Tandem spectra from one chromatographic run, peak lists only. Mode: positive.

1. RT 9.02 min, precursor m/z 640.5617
Intense [above 30% of base peak] at m/z 565.2435.
Moderate [5-30%] at m/z 465.2257; 466.2319; 479.2405; 480.2478; 481.2570; 492.2165; 503.2445; 504.2419; 521.2563; 537.2469; 538.2563; 566.2453; 567.2490; 579.2621; 580.2713; 637.2569; 638.2711.

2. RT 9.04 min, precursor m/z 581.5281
Intense [above 30% of base peak] at m/z 476.2207; 549.2458; 550.2514.
Moderate [5-30%] at m/z 421.2354; 434.2517; 449.2271; 477.2447; 492.2556; 493.2566; 504.2362; 507.2425; 521.2469; 522.2611; 523.2593; 537.2835; 551.2535; 553.2770; 579.2325.

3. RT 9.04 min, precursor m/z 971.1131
Intense [above 30% of base peak] at m/z 154.0958; 270.1337; 275.1310; 291.1849; 298.1427; 309.1933; 368.1953; 377.2499; 406.1314; 533.2828; 535.2601; 536.2923; 578.8639; 579.2343; 714.4174; 967.6913; 968.5363; 968.7016.

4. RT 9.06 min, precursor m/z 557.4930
Intense [above 30% of base peak] at m/z 151.0723; 157.0840; 181.1688; 255.1015; 273.1473; 273.2130; 307.1878; 322.1960; 431.2831; 453.3104; 470.2124; 479.2912; 498.2376; 517.2932; 523.4574; 536.4160; 539.3558; 555.4796.

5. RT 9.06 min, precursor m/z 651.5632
Intense [above 30% of base peak] at m/z 491.2416; 550.2558; 551.2597.
Moderate [5-30%] at m/z 492.2474; 493.2537; 501.2269; 503.2018; 505.2613; 519.2372; 535.2355; 546.2308; 552.2643; 553.2681; 563.2297; 564.2285; 649.3879.
Faint [below 5%] at m/z 502.2326; 521.2483.

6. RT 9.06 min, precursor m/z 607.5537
Intense [above 30% of base peak] at m/z 533.2533; 534.2565; 535.2697; 536.2687.
Moderate [5-30%] at m/z 435.1971; 446.2113; 447.2174; 448.2210; 460.2231; 461.2367; 462.2313; 474.2459; 489.2581; 505.2219; 506.2281; 517.2593; 519.2385; 552.2560.

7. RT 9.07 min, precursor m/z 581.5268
Intense [above 30% of base peak] at m/z 290.2482; 291.1880; 415.7432; 422.2499; 434.2428; 449.2332; 476.2247; 521.2523; 522.2676; 549.2482; 550.2548; 552.2677; 561.2142; 562.4785; 579.2309; 579.3056.
Moderate [5-30%] at m/z 308.2804; 461.1991.

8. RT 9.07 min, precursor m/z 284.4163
Intense [above 30% of base peak] at m/z 109.0981; 116.1075; 125.1015; 130.1230; 133.0997; 139.1120; 142.1277; 149.1327; 153.1313; 169.1924; 178.1602; 187.0736; 200.2050; 225.1478; 244.8801; 247.2418; 265.2560; 268.2985.

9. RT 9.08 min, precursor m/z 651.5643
Intense [above 30% of base peak] at m/z 550.2564; 551.2603.
Moderate [5-30%] at m/z 491.2431; 492.2466; 501.2288; 502.2311; 505.2614; 519.2378; 535.2288; 552.2645; 563.2256; 564.2296.
Faint [below 5%] at m/z 493.2486; 503.2086; 506.2612; 533.2527; 547.2249; 565.2350.

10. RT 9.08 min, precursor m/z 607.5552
Intense [above 30% of base peak] at m/z 533.2546; 534.2561; 535.2697.
Moderate [5-30%] at m/z 434.2397; 447.2189; 459.2198; 460.2267; 461.2319; 462.2354; 489.2605; 505.2211; 506.2277; 519.2361; 536.2736; 550.2557; 578.2478.
Faint [below 5%] at m/z 487.2501; 589.2753.

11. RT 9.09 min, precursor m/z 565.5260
Intense [above 30% of base peak] at m/z 447.2189; 449.2344; 460.2300; 461.2336; 477.2275; 533.2567; 534.2540; 537.2822; 547.2734; 550.2659.
Moderate [5-30%] at m/z 352.1725; 407.2226; 463.2096; 477.2608; 521.2209; 538.3042; 539.2836; 563.4005.

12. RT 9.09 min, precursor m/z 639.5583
Intense [above 30% of base peak] at m/z 549.2480; 637.3002.
Moderate [5-30%] at m/z 465.2288; 466.2229; 521.2527; 531.2374; 532.2408; 550.2534; 559.2316; 560.2362; 565.2403; 591.2556; 605.2756.
Faint [below 5%] at m/z 485.2348; 486.2362; 489.2225; 490.2363; 542.2197.

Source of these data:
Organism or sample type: Cyanobacteria
Instrument: maXis
Preparation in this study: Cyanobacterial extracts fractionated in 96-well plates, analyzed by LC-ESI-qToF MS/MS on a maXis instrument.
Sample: method: LC-ESI-qToF MS/MS, maXis
Title: Cyanobacteria
